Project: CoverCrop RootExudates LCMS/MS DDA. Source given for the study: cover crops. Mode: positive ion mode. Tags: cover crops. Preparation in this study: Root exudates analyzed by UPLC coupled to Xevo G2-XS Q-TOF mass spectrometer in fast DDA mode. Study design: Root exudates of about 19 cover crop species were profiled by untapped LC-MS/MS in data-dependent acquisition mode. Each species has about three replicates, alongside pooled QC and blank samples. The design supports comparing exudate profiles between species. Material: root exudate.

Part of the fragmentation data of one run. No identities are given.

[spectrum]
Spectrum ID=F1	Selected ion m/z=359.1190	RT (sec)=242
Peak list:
	313.086:100.0
	257.096:28.8
	352.209:18.5
	253.119:15.6
	103.077:13.6
	114.096:11.9
	314.093:11.8
	229.100:11.7
	301.116:11.2
	201.087:10.5
	163.084:10.0
	230.134:10.0
	342.230:9.7
	341.159:9.5

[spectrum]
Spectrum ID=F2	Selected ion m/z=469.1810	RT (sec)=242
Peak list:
	295.102:100.0
	295.088:49.6
	313.110:40.8
	321.075:38.0
	157.109:36.1
	452.210:35.4
	191.080:30.2
	267.114:27.1
	214.010:18.4
	231.018:18.4
	307.128:18.1
	451.192:18.1
	228.177:17.7
	306.194:17.3

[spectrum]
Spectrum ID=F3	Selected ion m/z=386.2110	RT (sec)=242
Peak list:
	127.075:100.0
	133.087:32.9
	157.088:24.0
	95.050:21.4
	175.101:19.4
	89.059:18.1
	207.111:17.1
	103.048:16.2
	222.103:14.5
	352.143:14.5
	120.083:13.4
	148.072:13.4
	368.125:12.6
	133.079:12.4

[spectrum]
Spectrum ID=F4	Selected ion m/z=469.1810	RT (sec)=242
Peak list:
	295.092:100.0
	157.107:64.0
	321.067:28.7
	434.180:28.3
	460.251:24.1
	321.082:21.7
	107.054:19.0
	299.121:19.0
	322.089:19.0
	297.108:18.6
	451.335:17.9
	115.086:17.8
	115.091:17.6
	145.067:17.1

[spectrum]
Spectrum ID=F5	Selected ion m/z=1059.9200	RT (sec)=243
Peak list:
	1059.919:100.0
	1053.957:20.9
	913.374:9.7
	926.606:9.1
	744.143:7.4
	984.021:7.4
	1056.255:7.0
	1023.923:6.1
	1032.918:5.8
	925.396:5.6
	847.598:5.0
	887.189:5.0
	1052.520:4.8
	851.824:4.7

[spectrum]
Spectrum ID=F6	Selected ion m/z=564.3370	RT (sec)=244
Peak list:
	465.297:100.0
	465.314:54.2
	133.088:49.7
	364.156:47.3
	327.210:35.0
	133.094:33.3
	466.308:29.5
	481.269:28.8
	520.184:27.4
	511.124:24.7
	457.302:24.0
	193.080:22.6
	464.294:21.9
	240.073:21.3

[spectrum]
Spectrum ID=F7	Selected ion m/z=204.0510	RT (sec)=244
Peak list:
	190.084:100.0
	122.096:89.4
	91.054:55.8
	161.989:42.5
	133.113:41.7
	202.064:39.4
	103.050:33.5
	164.058:32.7
	173.049:32.7
	177.070:32.0
	131.051:28.3
	188.979:28.3
	107.074:27.5
	106.068:26.1

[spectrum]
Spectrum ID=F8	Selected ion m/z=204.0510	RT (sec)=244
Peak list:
	91.054:100.0
	122.098:79.3
	161.984:77.2
	121.073:66.9
	164.062:49.5
	162.088:40.2
	202.082:39.7
	177.070:39.1
	117.070:38.0
	189.075:31.0
	163.056:26.6
	79.057:24.4
	105.068:21.2
	202.065:21.2

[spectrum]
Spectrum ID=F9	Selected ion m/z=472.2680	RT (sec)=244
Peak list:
	387.159:100.0
	114.092:68.9
	343.162:48.2
	355.218:46.6
	228.159:39.3
	243.134:27.0
	209.951:23.8
	343.176:22.8
	431.143:20.2
	155.101:19.1
	214.143:18.5
	184.155:18.5
	100.072:16.2
	369.147:16.1

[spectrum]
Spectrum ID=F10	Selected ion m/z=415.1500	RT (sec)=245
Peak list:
	230.077:100.0
	371.183:49.2
	210.103:39.8
	186.088:36.2
	395.172:30.0
	351.196:28.4
	327.189:28.0
	113.141:23.6
	231.079:23.6
	186.099:21.8
	186.078:21.5
	375.219:20.6
	114.093:16.6
	328.186:16.1

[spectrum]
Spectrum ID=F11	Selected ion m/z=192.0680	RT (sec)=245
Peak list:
	121.027:100.0
	149.021:98.5
	134.058:40.6
	151.060:40.2
	151.050:34.4
	149.082:32.9
	65.037:30.6
	107.078:27.6
	150.091:24.4
	128.049:19.8
	150.021:19.5
	146.055:19.3
	131.052:15.7
	151.083:14.9

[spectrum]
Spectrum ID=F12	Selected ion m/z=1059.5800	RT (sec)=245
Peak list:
	1059.594:100.0
	1057.422:19.3
	967.680:17.2
	1054.092:16.5
	814.714:12.2
	1050.439:12.2
	1034.184:11.7
	783.245:9.6
	1004.141:8.9
	1040.878:8.9
	966.714:8.7
	1047.344:8.7
	1055.385:8.7
	988.745:7.6
